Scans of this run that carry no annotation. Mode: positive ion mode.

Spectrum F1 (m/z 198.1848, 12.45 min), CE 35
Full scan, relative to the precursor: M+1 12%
≤ 10 %: 85.0661,123.9818,181.1619. 10–50 %: 66.9809,69.0646,70.9224,72.0204,79.0169,86.1028,92.9337,100.0349,109.0343,111.0880,114.0482,121.0050,125.0604,128.1115,135.1524,138.1098,139.1211,157.0438,163.1909. > 50 %: 81.0349,83.0666,94.9861,96.8899,107.0374,180.1039.

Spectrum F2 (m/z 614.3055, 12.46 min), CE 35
≤ 10 %: 456.9834. 10–50 %: 356.4003,359.0780,370.7265,454.9477,554.5771,573.7189,577.7320,586.1545. > 50 %: 572.9488,590.8649,595.8672,596.6804.

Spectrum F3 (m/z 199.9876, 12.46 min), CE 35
≤ 10 %: 68.8979,83.0629,97.9974,111.0043,112.0653,122.1329,181.9324. > 50 %: 158.8468.

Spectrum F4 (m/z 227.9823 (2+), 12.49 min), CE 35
≤ 10 %: 102.1503,134.9816,149.1170,185.4137,194.0688,200.1681,209.9906,212.8103. > 50 %: 186.8613.

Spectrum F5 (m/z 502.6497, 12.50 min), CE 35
≤ 10 %: 465.7895. 10–50 %: 276.2777,280.8036,298.2137,376.9199,403.9403,414.8245,446.3155,459.8407,466.9265,478.4423,489.0682,491.3891,492.8661. > 50 %: 422.8856,456.0179,458.6677,461.4478,465.1447,484.0470,485.1553.

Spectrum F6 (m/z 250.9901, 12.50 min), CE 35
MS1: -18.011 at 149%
≤ 10 %: 94.9420,98.9880,106.9112,120.9203,137.0893,149.1133,151.0648,153.0589,161.8798,179.9234,190.7694,194.2206,195.0526,205.0825,211.0061,219.2215,227.9386,248.8987. 10–50 %: 116.8918,136.0909,175.0872,209.1754,223.0856,226.9945,234.7641,236.0208. > 50 %: 210.0910,233.1802.

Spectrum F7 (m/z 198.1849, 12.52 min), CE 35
≤ 10 %: 85.0725,170.1556,181.1167. 10–50 %: 67.0160,69.0203,71.0547,72.0350,79.0135,85.9253,93.0397,94.9578,100.0277,106.9662,109.0368,114.0096,121.0849,125.0332,128.0143,135.1311,138.9742,142.1655,163.1191,180.0011. > 50 %: 80.9905,82.9789,97.0329,110.8590,156.8552.

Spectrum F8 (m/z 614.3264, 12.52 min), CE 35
≤ 10 %: 359.0632,509.3399,571.9500,591.0233. 10–50 %: 460.0605,535.0156,568.0541,572.8527,596.9347. > 50 %: 595.9752.

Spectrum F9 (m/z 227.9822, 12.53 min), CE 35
≤ 10 %: 95.0378,154.0358,199.9892,204.8431,210.0531. > 50 %: 186.8429.

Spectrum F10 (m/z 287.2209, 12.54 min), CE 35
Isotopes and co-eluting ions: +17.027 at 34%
≤ 10 %: 111.0120,123.0400,125.0027,146.9809,153.0250,192.2058,201.2530,212.8451,215.1643,223.0305,240.7677,248.9371,250.9264,255.0040,258.1426,259.2033,263.8410,270.0793,270.9635,273.2400,274.7806. 10–50 %: 183.0467,186.9811,189.0530,224.9971,245.9686. > 50 %: 269.1011.

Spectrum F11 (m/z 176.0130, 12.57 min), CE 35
≤ 10 %: 99.8841,118.0017,133.9310,137.0765,148.0650,158.8130. 10–50 %: 129.9509,152.9985. > 50 %: 135.0142,158.0165.

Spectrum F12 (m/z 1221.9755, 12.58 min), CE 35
≤ 10 %: 443.0111,604.9400,654.0747,662.1488,666.1510,667.4507,757.8400,766.0543,767.3218,778.2136,779.1946,856.2396,858.3197,878.0533,878.7881,879.4939,970.3075,979.0028,991.3409,1070.0361,1078.2911,1090.9414. 10–50 %: 890.2073,978.0790,990.1962. > 50 %: 1090.1533.

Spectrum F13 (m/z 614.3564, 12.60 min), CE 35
10–50 %: 268.9904,371.2576,476.5634,533.7355,535.2621,552.0860,569.0545,572.7629,582.5781,594.8281,596.7838,597.6053,607.5348,612.6300. > 50 %: 563.3549,585.9298,595.8221,606.1724.

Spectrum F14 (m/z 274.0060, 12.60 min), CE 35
≤ 10 %: 187.1725,199.1171,213.2031,225.8512,227.0516,245.1824,246.0446,246.9670,250.8475,254.0916,257.1498,265.0754. 10–50 %: 177.1104,227.9932,229.0623,231.0111,255.1752. > 50 %: 232.9328,256.0561.

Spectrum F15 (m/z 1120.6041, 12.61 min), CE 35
10–50 %: 778.2826,990.1331,1034.7393,1112.0126. > 50 %: 833.7546,878.4500,1093.3857.

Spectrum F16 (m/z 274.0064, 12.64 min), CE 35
≤ 10 %: 80.9747,108.9142,147.1296,152.0975,161.8580,163.1264,172.8476,177.1588,203.0497,213.9374,215.0924,216.1033,227.9538,231.1188,231.9065,250.8977,253.0061,258.0187,259.2917,264.9229,268.8695,271.0280. 10–50 %: 201.9905,210.1189,228.9905,246.0256. > 50 %: 233.0097,255.9734.

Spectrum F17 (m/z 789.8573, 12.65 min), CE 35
10–50 %: 744.7250. > 50 %: 767.3292,772.8788,781.2433.

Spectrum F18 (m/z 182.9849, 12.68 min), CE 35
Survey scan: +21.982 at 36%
≤ 10 %: 138.9640,165.0879. > 50 %: 141.8475.

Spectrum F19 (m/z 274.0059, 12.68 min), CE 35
≤ 10 %: 110.9202,176.9668,184.9402,200.8134,213.2021,220.2258,231.1023,243.9910,246.0073,257.1660,258.9188. 10–50 %: 131.1535,167.0410,186.1366,189.1774,193.9714,203.1125,221.0140,228.2561,231.9991,247.1133,250.8282,264.9377. > 50 %: 233.0177,256.1189.

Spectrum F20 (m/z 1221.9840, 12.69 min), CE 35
≤ 10 %: 543.1206,566.1266,666.0486,745.9275,754.1763,757.8879,767.2764,858.2347,866.2090,870.3081,891.5116,979.2045,980.3770,990.9528,1069.9115,1108.3293,1172.7661,1186.4730. 10–50 %: 766.2441,778.2247,878.2069,890.1379,977.9760,990.1266,1091.1226. > 50 %: 1090.1013.

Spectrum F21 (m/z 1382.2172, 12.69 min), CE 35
> 50 %: 655.4779.

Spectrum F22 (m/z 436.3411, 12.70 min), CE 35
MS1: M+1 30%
≤ 10 %: 132.9591,147.1276,148.9437,150.1509,279.2905,288.8922,324.8508,333.2099,350.8936,362.8997,377.1063,377.7609,380.9272,390.0354,393.7982,396.0925,396.9290,400.7787,408.8753,410.0148,413.0382,414.9076,417.7134,421.1430,422.0634,426.4700. 10–50 %: 419.0024. > 50 %: 392.2705.

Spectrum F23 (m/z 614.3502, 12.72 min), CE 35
10–50 %: 425.3705,445.6821,552.5550,570.9944,572.2010,578.0366,586.8663,597.3423,606.9235. > 50 %: 482.5318,567.9800,570.1688,573.1329,596.1707,611.2881.

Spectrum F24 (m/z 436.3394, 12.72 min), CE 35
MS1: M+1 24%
≤ 10 %: 149.0139,185.9799,278.8258,318.2695,331.2900,391.6980,394.9928,399.1848,412.7709,416.4187,417.8055,419.0064,426.9062. > 50 %: 390.9806.

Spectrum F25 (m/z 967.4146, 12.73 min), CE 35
10–50 %: 949.9232,953.2740. > 50 %: 836.6970,920.6769.

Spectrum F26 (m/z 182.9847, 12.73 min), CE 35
≤ 10 %: 105.0095,165.0567. > 50 %: 141.9811.

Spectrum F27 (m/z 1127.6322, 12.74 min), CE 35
10–50 %: 1117.9863. > 50 %: 1109.3215.

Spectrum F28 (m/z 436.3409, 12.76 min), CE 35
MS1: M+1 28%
≤ 10 %: 148.9732,167.0034,279.1075,311.1571,330.1227,331.8622,390.4049,392.9764,393.8806,394.9052,417.3268,417.9803,419.3038,434.3987. > 50 %: 391.0570.

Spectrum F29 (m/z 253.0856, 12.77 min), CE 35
≤ 10 %: 81.0347,106.0418,107.0583,133.1218,146.9736,152.8432,154.9473,169.2176,175.0398,195.1142,195.9921,197.1245,206.1232,210.0534,212.8680,218.0528,228.9392,237.0600,238.0375,239.1535,244.9769,250.7707. 10–50 %: 151.0330,176.9577,207.0415,211.0038,211.9416. > 50 %: 235.0215.

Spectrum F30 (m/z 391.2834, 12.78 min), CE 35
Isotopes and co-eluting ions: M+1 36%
≤ 10 %: 121.9220,133.1646,168.0251,260.2860,271.2835,274.0278,289.0589,302.9489,345.9986,347.4131,351.1119,356.1367,368.7002,374.2475,378.3958,386.2242. 10–50 %: 150.0643,166.9537,278.9557,280.2003,348.7578,374.9811. > 50 %: 149.0175.

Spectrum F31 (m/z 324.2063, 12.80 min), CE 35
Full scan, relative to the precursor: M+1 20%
≤ 10 %: 212.1528. > 50 %: 268.1629.

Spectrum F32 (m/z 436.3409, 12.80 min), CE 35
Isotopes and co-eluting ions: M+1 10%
≤ 10 %: 148.8845,331.9863,389.8585,393.0784,395.0652,408.2487,415.4713,417.8169,418.7909,419.4987. > 50 %: 391.0006.

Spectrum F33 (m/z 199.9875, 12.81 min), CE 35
≤ 10 %: 82.9887,97.0929,111.0236,181.9909. > 50 %: 158.8832.

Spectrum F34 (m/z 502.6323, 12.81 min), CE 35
10–50 %: 391.3596,458.9091,487.1246,496.8347. > 50 %: 415.0546,456.0409,460.8393,483.8831,485.1421,491.1029.

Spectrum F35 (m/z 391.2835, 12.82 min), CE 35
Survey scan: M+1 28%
≤ 10 %: 179.2224,260.7762,302.6750,330.9101,334.9144,347.0137,350.1147,350.9414,372.2722,381.7236. 10–50 %: 150.0269,167.0688,168.0642,278.9533,279.9843,346.1734,371.4413,374.2230,375.0898. > 50 %: 148.9578.

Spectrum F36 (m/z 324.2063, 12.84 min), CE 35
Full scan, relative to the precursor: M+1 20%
≤ 10 %: 212.1611. > 50 %: 268.1823.

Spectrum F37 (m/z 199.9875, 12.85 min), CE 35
≤ 10 %: 82.9598,84.0782,93.0394,95.0080,96.0726,97.0063,107.0575,111.0379,112.0956,182.0944. > 50 %: 158.9269.

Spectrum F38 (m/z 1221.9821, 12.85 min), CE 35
≤ 10 %: 455.0771,565.8958,666.1513,678.3168,754.1758,758.1852,766.2205,778.1903,865.9958,867.1635,876.0524,878.8654,886.2800,891.1469,957.8339,969.9775,979.1864,980.1835,991.0830,999.0018,1008.3973,1070.0610,1090.9292. 10–50 %: 878.0640,890.0812,978.1562,990.0544. > 50 %: 1090.1093.

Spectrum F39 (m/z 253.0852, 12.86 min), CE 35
≤ 10 %: 81.0459,105.0988,123.1417,125.9225,127.9726,128.9612,133.1016,135.0916,154.9384,174.9869,177.0223,178.9134,185.2078,195.0245,207.2477,208.9633,211.1248,229.8436,232.1238,233.1951,236.0435,238.2014. 10–50 %: 151.0618,197.0699,212.0601,225.0468,236.9659. > 50 %: 234.9454.

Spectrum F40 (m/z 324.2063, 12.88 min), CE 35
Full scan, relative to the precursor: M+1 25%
≤ 10 %: 212.0755. > 50 %: 268.1769.

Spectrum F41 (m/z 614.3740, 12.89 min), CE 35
≤ 10 %: 359.0042. 10–50 %: 297.8776,357.2521,361.3849,510.5784,511.2875,534.8600,552.4042,570.2017,571.8005,579.1161,585.9174,598.7897,604.7977. > 50 %: 464.4178,554.1003,568.2417,595.7906,597.0376.

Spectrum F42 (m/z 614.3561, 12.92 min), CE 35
≤ 10 %: 277.2679. 10–50 %: 356.1223,379.4041,405.3372,425.4348,430.8926,554.0590,568.6835,573.0847,573.7328,575.6095,583.7715,593.7552. > 50 %: 597.0967.

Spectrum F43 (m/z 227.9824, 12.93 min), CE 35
≤ 10 %: 171.1189,205.0769,210.1222,211.1047,211.9839. > 50 %: 186.9230.

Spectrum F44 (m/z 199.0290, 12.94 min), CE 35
≤ 10 %: 66.9903,84.0655,109.0040,112.0446,135.1537,139.0622,163.1210,180.1654. 10–50 %: 69.0052,72.1012,78.9218,81.0486,85.9904,93.0668,95.0009,96.0296,100.0072,107.0772,114.1117,120.9550,125.0836,128.1164,142.0565,181.0179. > 50 %: 82.9473,97.0548,111.0298,158.0032.

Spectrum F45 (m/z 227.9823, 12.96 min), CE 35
≤ 10 %: 171.0958,211.8396. > 50 %: 186.9417.

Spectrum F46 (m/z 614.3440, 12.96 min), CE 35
≤ 10 %: 573.8626. 10–50 %: 265.0794,354.8955,458.0929,508.6104,549.8924,559.0594,569.1277,571.7374,578.5162,586.7966. > 50 %: 568.1672,572.8373,593.8874,595.9515,596.7676.

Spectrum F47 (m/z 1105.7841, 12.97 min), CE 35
10–50 %: 1058.8754. > 50 %: 796.5553,1088.0835.

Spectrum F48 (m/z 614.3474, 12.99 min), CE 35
≤ 10 %: 586.8585. 10–50 %: 339.3909,509.9637,570.8224,571.8892,572.5077,586.1555. > 50 %: 568.3239,595.5781,596.8777,612.6128.

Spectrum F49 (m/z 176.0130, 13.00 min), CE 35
≤ 10 %: 59.0116,77.0532,81.0912,113.8513,120.1001,130.9365,131.8958,143.9921,155.1934,159.0607,161.1475. 10–50 %: 129.9308,136.9825,147.9147,152.9301. > 50 %: 134.9347,158.0033.

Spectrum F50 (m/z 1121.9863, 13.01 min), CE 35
≤ 10 %: 321.7985,555.1490,634.1670,646.1105,656.2780,666.1855,677.9877,745.9596,758.1676,779.0634,789.8042,790.4678,858.2252,869.9414,879.2676,890.9928,970.9524,991.1719,1078.7299,1085.7192. 10–50 %: 778.2916,878.1740,890.1919. > 50 %: 990.1531.

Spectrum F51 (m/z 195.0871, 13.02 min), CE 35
≤ 10 %: 68.9629,88.9530,106.9876,109.9879,120.8909,123.0034,151.1085,153.9135,159.0165,163.0497,167.1084,178.9279,180.1385. 10–50 %: 133.0167,176.9806. > 50 %: 137.9747.

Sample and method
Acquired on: LTQ-FT (Thermo Fisher Scientific)
Sample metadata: a blank or control run
Study: LC-MS analysis of parsley
Accession: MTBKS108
